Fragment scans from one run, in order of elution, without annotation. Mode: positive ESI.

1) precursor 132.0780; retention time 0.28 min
MZ  abundance
132.078  100
86.099  42
90.057  15
87.103  1
87.059  1
115.051  1

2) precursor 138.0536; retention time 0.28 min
MZ  abundance
138.054  100
121.042  9
119.071  1
93.047  1
119.037  1

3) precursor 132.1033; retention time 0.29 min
MZ  abundance
86.099  100
132.103  95
90.057  5
87.102  4

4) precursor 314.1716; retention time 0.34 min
MZ  abundance
182.081  100
314.170  86
217.118  52
136.077  34
165.055  34
132.104  28
215.139  15
183.085  10
213.127  9
123.046  8
312.187  7
197.128  7
86.098  6
147.047  6
116.074  5
294.099  5
119.052  5
218.125  4
166.060  4
199.106  4
147.075  3
171.113  3
312.116  3
276.081  3
150.061  3
130.052  3
126.055  3
169.138  3
133.107  3
195.115  3
137.079  2
216.142  2
133.060  2
250.111  2
141.100  2
230.075  2

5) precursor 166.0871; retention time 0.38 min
MZ  abundance
120.082  100
166.087  70
123.046  12
121.085  5
119.050  3
149.061  3
95.050  3
131.051  2
147.043  2
137.064  1

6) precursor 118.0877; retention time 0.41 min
MZ  abundance
118.087  100
102.873  7
103.056  5
91.055  3
105.043  3

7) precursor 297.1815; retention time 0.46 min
MZ  abundance
166.087  100
120.082  83
132.104  33
167.093  9
86.099  8
136.080  5
121.087  5
277.148  4
280.121  4
125.140  4
278.146  4
215.093  3
220.099  3
257.149  3
284.151  3
179.052  3
163.974  3
150.113  2
231.142  2
133.105  2
176.036  2
271.093  2
103.078  2
110.072  2
259.089  2
127.171  2
132.083  2
178.911  2
213.117  2
279.063  2
234.116  2
295.247  2
109.031  2
185.061  2
108.045  2
131.053  2

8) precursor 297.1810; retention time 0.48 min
MZ  abundance
120.082  100
166.087  92
132.103  23
86.099  13
167.092  10
121.083  9
136.080  5
277.145  4
164.994  3
156.077  3
217.064  3
205.157  3
114.096  3
252.104  3
103.054  3
216.106  3
231.143  3
278.142  2
279.101  2
281.119  2
107.048  2
113.075  2
116.109  2
142.051  2
152.102  2
170.042  2
226.961  2
283.258  2
225.073  2
247.037  2
131.049  2
149.054  2
250.109  2
278.015  2
110.072  2
255.142  2

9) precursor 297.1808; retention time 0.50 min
MZ  abundance
166.088  100
120.081  83
132.104  29
167.094  13
136.075  8
86.100  8
278.145  4
278.103  4
193.082  3
282.153  3
129.113  3
128.096  3
257.252  3
121.083  3
215.138  3
103.058  2
131.128  2
202.032  2
230.138  2
277.152  2
111.119  2
182.084  2
131.048  2
146.972  2
118.090  2
155.081  2
263.111  2
149.062  2
190.999  2
237.082  2
130.048  2
189.094  2
221.059  2
249.147  2
259.135  2
110.072  2

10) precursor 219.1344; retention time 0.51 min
MZ  abundance
219.138  100
86.098  27
106.054  12
201.087  12
132.105  11
173.127  11
130.065  11
176.042  9
175.092  8
156.071  7
132.042  7
201.120  6
84.080  6
131.002  6
180.060  6
101.113  5
129.089  5
130.091  5
133.106  5
150.061  4
215.108  4
118.087  4
130.033  4
130.047  4
187.105  4
202.125  4
147.078  4
170.078  3
202.073  3
215.000  3

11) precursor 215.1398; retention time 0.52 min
MZ  abundance
215.137  100
132.102  16
116.070  7
84.961  7
152.068  7
145.039  6
81.036  6
142.073  6
209.986  5
149.096  5
125.087  4
134.128  4
139.086  4
155.015  3
173.974  3

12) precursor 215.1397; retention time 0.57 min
MZ  abundance
215.138  100
132.100  13
198.071  5
213.131  5
130.969  4
182.971  4
203.041  4
212.163  3
130.055  3
145.003  3
157.097  3
192.104  3
118.087  3
152.066  3
161.094  3
110.072  3
189.044  3
154.079  2
208.928  2
187.111  2
190.961  2

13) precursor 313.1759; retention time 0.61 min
MZ  abundance
182.081  100
136.076  46
165.055  40
132.103  34
217.117  11
183.083  10
86.099  9
123.046  9
147.044  6
119.050  6
166.058  6
311.134  6
137.081  5
195.114  4
311.295  3
120.079  3
213.129  3
166.094  3
296.108  3
311.092  2
202.083  2
103.052  2
138.081  2
134.113  2
188.068  2
90.056  2
98.060  2
106.054  2
121.068  2
135.118  2
181.989  2
311.326  2
297.135  2
97.103  2
107.083  2
124.052  2

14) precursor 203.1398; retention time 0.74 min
MZ  abundance
86.098  100
203.138  93
132.102  18
157.133  15
155.974  14
187.109  10
129.105  10
188.044  10
200.064  9
197.031  8
128.030  8
186.085  8
177.952  7
148.041  7
146.064  7
162.022  7
124.007  7
175.153  7
116.983  6
124.041  6
182.986  6
201.085  5
86.063  5
158.995  5
85.011  5
98.975  5
173.984  5
179.038  5
197.000  5
176.022  4
116.073  3
201.129  3
156.047  3

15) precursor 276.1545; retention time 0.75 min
MZ  abundance
86.099  100
276.151  88
157.099  59
171.113  51
143.121  46
258.138  40
150.059  35
84.084  32
129.101  29
159.115  27
84.046  26
133.035  23
120.067  21
163.070  21
159.078  20
175.097  19
187.110  19
260.104  18
216.126  17
167.083  15
230.881  14
176.118  14
274.185  14
82.069  13
158.048  13
113.071  12
268.970  12
136.074  12
177.018  12
265.036  11
230.999  11
158.095  10
201.127  10
160.116  10
173.122  10
227.040  10

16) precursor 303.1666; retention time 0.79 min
MZ  abundance
303.165  100
129.104  73
116.073  72
86.101  60
186.087  59
187.105  55
173.126  49
143.117  45
147.079  39
187.073  37
129.070  26
169.064  25
205.076  23
158.095  22
190.077  22
166.085  21
229.112  20
301.136  20
148.058  19
233.104  19
87.105  17
157.093  17
225.142  17
287.144  17
171.154  16
187.143  16
211.101  16
235.074  16
76.042  15
241.117  15
144.122  15
156.075  15
159.081  15
159.117  15
173.058  15
263.132  15

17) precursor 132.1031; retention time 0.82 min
MZ  abundance
86.099  100
132.103  76
103.056  12
111.104  2
84.965  2
115.075  1
87.102  1
113.962  1
127.045  1

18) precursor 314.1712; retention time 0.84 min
MZ  abundance
314.170  100
217.120  36
215.135  7
218.119  4
126.055  3
167.122  3
213.127  3
201.123  3
295.117  3
270.079  3
173.129  2
268.066  2
228.131  2
195.093  2
296.165  2
195.113  2
312.126  2
296.130  2
98.061  2
312.177  2
306.133  2
216.143  2
287.094  2
312.229  2
124.051  2
165.057  2
171.130  2
136.080  1
148.066  1
189.135  1
84.043  1
137.134  1
86.096  1
119.049  1
191.030  1
311.386  1

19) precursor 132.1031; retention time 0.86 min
MZ  abundance
132.104  100
86.099  77
103.055  11
87.104  3
114.983  3
87.059  2
105.020  1

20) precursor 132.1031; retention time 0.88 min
MZ  abundance
86.099  100
132.103  94
103.056  26
87.103  6
84.963  5
84.085  4
130.087  3
116.071  3
113.059  2

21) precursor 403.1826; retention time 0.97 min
MZ  abundance
217.118  100
403.178  11
239.103  7
217.078  7
199.100  6
189.088  6
187.069  6
166.088  5
86.101  5
384.181  4
385.182  4
161.095  4
338.171  4
347.086  4
268.126  4
218.121  4
386.158  4
181.065  3
127.085  3
305.111  3
168.114  3
187.113  3
217.051  3
231.102  3
175.103  3
300.119  3
129.067  3
236.055  3
283.141  3
358.188  3
115.054  3
116.068  3
341.164  3
365.119  3
388.146  3
103.087  2

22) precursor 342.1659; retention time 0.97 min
MZ  abundance
342.166  100
245.114  46
331.215  20
313.208  11
169.136  11
209.095  10
181.096  9
126.058  8
246.113  8
215.136  7
226.130  7
326.183  7
331.244  7
118.069  6
195.088  6
89.110  5
324.112  5
306.107  5
171.139  5
185.170  5
207.086  5
208.108  5
305.089  5
332.232  5
163.060  5
195.119  5
266.131  5
320.026  5
340.147  5
204.101  4
209.140  4
243.027  4
293.801  4
296.090  4
183.149  4
228.130  4

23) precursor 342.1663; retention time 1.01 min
MZ  abundance
342.165  100
245.116  48
331.222  18
110.074  15
118.088  11
207.109  11
120.083  10
240.057  10
244.127  10
126.057  10
166.086  9
326.169  9
84.064  8
167.115  8
103.055  8
116.073  8
144.165  7
245.085  7
219.086  7
132.082  6
157.066  6
228.135  6
232.073  6
266.126  6
151.102  5
229.119  5
322.179  5
268.024  5
313.209  5
338.101  5
340.195  5
182.099  5
186.077  5
195.079  5
250.892  5
98.067  4

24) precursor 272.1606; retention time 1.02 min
MZ  abundance
155.085  100
272.164  77
127.087  69
215.143  31
199.144  28
175.110  26
264.137  25
171.147  20
249.909  19
128.101  16
134.042  16
229.123  16
84.083  14
154.076  14
197.044  14
245.080  13
257.171  12
151.040  12
138.083  12
136.058  11
254.168  11
185.128  11
227.069  11
250.939  11
263.091  11
129.104  10
106.052  9
197.127  9
202.047  9
255.129  9
246.093  9
110.070  8
125.135  8
256.766  8
159.021  6
177.009  6

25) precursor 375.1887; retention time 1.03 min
MZ  abundance
201.126  100
375.192  62
166.086  56
229.124  55
228.134  42
133.065  39
147.076  34
120.080  32
259.097  32
116.072  32
187.113  30
215.139  30
358.168  27
101.072  26
243.133  25
148.080  24
179.125  24
187.075  22
260.195  22
230.107  21
258.117  18
355.201  18
245.112  18
325.950  18
285.154  17
196.106  17
356.154  17
355.177  16
155.080  16
225.056  16
265.266  16
130.051  15
359.175  15
213.086  14
228.107  14
242.079  13

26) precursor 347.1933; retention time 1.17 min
MZ  abundance
166.087  100
147.079  100
86.098  76
120.084  47
173.127  42
148.063  30
130.051  22
243.138  22
345.178  20
228.138  20
330.152  20
175.106  20
106.050  19
231.098  19
159.080  18
229.060  18
215.130  17
201.122  16
201.143  16
223.936  16
249.110  15
149.095  15
165.027  13
345.236  13
131.057  12
158.010  12
283.098  12
118.085  11
264.084  11
267.044  11
295.068  11
133.106  10
184.057  10
225.090  10
198.010  10
84.044  10

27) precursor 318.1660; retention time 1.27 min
MZ  abundance
316.189  100
86.099  96
147.079  93
201.120  76
229.122  51
143.120  37
189.129  36
171.113  36
173.127  34
130.053  30
166.088  30
155.083  28
228.132  28
316.128  25
120.079  22
205.082  21
141.065  20
185.127  19
204.100  19
243.142  19
173.089  18
141.108  17
300.171  17
148.008  14
153.088  14
299.128  14
199.105  13
145.877  13
145.084  13
255.134  13
148.081  12
156.121  12
170.047  12
200.110  12
303.114  12
184.063  12

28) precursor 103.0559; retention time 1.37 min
MZ  abundance
103.056  100
84.960  14

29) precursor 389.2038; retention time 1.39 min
MZ  abundance
147.078  100
389.202  73
197.134  52
86.101  40
242.142  32
130.048  30
370.215  29
235.093  25
196.148  23
166.086  21
254.146  20
286.135  20
215.141  19
148.060  18
214.153  18
276.116  18
157.134  17
188.118  16
259.114  15
220.087  14
241.079  14
131.122  14
195.079  14
141.066  13
187.107  13
193.086  13
238.153  13
244.124  13
172.123  13
219.032  13
129.105  12
167.078  12
256.098  12
272.158  12
373.184  12
145.066  12

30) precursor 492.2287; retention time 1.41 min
MZ  abundance
492.228  100
217.085  35
474.213  23
240.134  23
490.219  19
171.115  18
189.085  14
228.058  13
166.085  12
190.100  12
203.101  12
361.133  11
189.129  11
243.131  11
260.158  10
171.073  10
199.073  9
473.201  9
258.141  8
375.113  8
290.169  8
322.124  8
247.123  7
362.150  7
86.101  7
120.080  7
145.058  7
238.120  7
218.079  7
129.101  7
174.008  7
276.147  7
226.081  6
300.051  6
460.161  6
178.068  6

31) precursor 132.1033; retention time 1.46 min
MZ  abundance
86.099  100
132.104  70
87.101  20
104.059  10
113.946  7
103.053  6
113.966  5
85.067  5

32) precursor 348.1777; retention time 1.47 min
MZ  abundance
201.125  100
348.175  91
229.119  73
330.163  44
86.098  43
175.107  37
173.131  34
243.133  34
231.098  33
147.080  30
159.082  23
215.142  22
166.087  22
329.187  20
346.175  19
225.127  18
214.163  17
203.104  16
213.160  16
230.086  15
330.198  15
183.107  15
333.161  15
173.096  13
304.099  13
329.137  13
331.122  13
145.064  13
346.138  13
130.049  13
262.096  13
311.174  13
234.112  12
107.055  12
199.019  12
221.094  12

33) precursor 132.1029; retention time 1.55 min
MZ  abundance
86.098  100
132.103  94
87.099  3
116.038  3
83.918  3

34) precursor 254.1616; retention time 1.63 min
MZ  abundance
254.160  100
195.114  50
167.120  13
166.083  9
196.118  8
120.082  8
125.073  7
110.074  6
86.100  6
194.128  5
207.115  4
235.112  4
217.075  3
220.106  3
175.115  3
136.085  2
152.054  2
173.983  2
194.107  2
238.115  2
197.127  2
103.055  2
165.969  2
121.085  2
193.190  2
151.121  2
196.086  2
242.054  2
90.017  2
155.088  2
112.089  2
221.116  2
98.021  2
137.082  2
139.073  2
150.092  2

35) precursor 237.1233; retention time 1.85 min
MZ  abundance
166.087  100
120.083  67
237.127  53
167.091  11
156.076  11
147.099  8
191.115  7
213.133  7
201.119  7
147.116  7
211.088  6
86.097  5
166.010  5
215.132  5
129.104  4
159.116  4
215.088  4
130.085  4
213.023  4
219.100  4
226.153  4
171.119  4
184.959  4
227.145  4
175.116  4
221.102  4
177.059  4
110.071  4
143.070  4
228.069  4
235.156  4
84.084  4
130.044  4
235.127  4
168.089  3
84.045  3

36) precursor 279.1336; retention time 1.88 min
MZ  abundance
136.076  100
279.133  93
116.071  78
120.083  33
263.103  31
166.085  26
221.090  23
246.076  21
200.073  19
175.086  16
205.103  10
177.102  9
262.109  9
264.104  8
137.079  7
217.098  7
201.075  6
203.078  6
129.105  5
172.078  5
114.055  5
234.122  5
87.057  5
91.058  4
119.050  4
182.060  4
157.064  4
222.094  4
84.084  4
235.110  3
115.052  3
228.092  3
247.080  3
130.063  3
104.054  3
88.040  3

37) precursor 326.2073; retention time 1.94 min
MZ  abundance
213.123  100
326.207  66
211.144  21
120.082  21
177.103  16
214.126  16
116.072  13
183.151  12
86.098  10
306.146  5
212.151  5
205.098  4
126.054  3
184.151  3
211.115  3
215.131  2
178.107  2
167.155  2
181.131  2
207.105  2
155.157  2
121.072  2
156.079  2
110.070  2
130.054  2
98.064  1
309.137  1
312.135  1
268.131  1
190.075  1
217.116  1
273.043  1
102.095  1
131.074  1
217.052  1
308.147  1

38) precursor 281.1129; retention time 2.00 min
MZ  abundance
166.085  100
120.082  93
281.111  66
235.110  29
263.099  27
200.067  26
136.061  24
88.041  23
246.075  21
223.108  21
177.103  20
162.040  20
175.090  18
221.093  15
205.097  13
121.086  12
190.092  12
86.098  9
167.091  9
120.062  8
213.077  8
264.079  8
260.158  7
87.059  7
279.136  7
158.136  6
201.078  6
234.122  6
201.124  6
89.042  6
172.077  6
173.090  6
176.088  6
157.067  6
193.103  6
163.042  5

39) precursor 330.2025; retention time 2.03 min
MZ  abundance
217.119  100
330.201  97
86.099  37
213.160  20
187.108  19
215.104  16
211.146  14
201.087  13
203.141  12
214.119  10
116.073  10
185.166  10
218.121  9
243.136  8
173.093  8
183.151  6
314.170  6
130.052  5
127.087  5
169.098  4
215.140  4
227.176  4
312.194  4
144.081  4
142.087  4
186.123  4
219.132  4
118.085  4
229.154  4
198.078  3
159.093  3
170.058  3
199.178  3
143.121  3
171.114  3
200.104  3

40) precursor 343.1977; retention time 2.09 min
MZ  abundance
229.155  100
343.196  98
229.119  62
309.145  48
213.088  37
86.099  36
185.094  36
326.173  30
155.084  29
267.132  28
125.073  27
341.219  27
228.136  23
245.152  23
173.092  21
239.140  20
116.072  19
201.124  18
110.072  13
143.121  13
227.177  12
167.081  12
230.155  12
136.076  11
328.181  11
127.090  10
310.149  10
196.064  9
183.114  9
199.181  9
195.080  9
247.128  9
232.131  8
341.681  8
268.165  8
327.178  8

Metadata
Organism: Mus musculus
Mass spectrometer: maXis
Material: feces
Antibiotics: none
Time: 11 months
Extract: ethanol-water (9:1)
Genotype: Cd8a knockout
Health: SI, NASH, obese, CD8KO
Treatment: high-fat diet
Strain: C57Bl/6
Method: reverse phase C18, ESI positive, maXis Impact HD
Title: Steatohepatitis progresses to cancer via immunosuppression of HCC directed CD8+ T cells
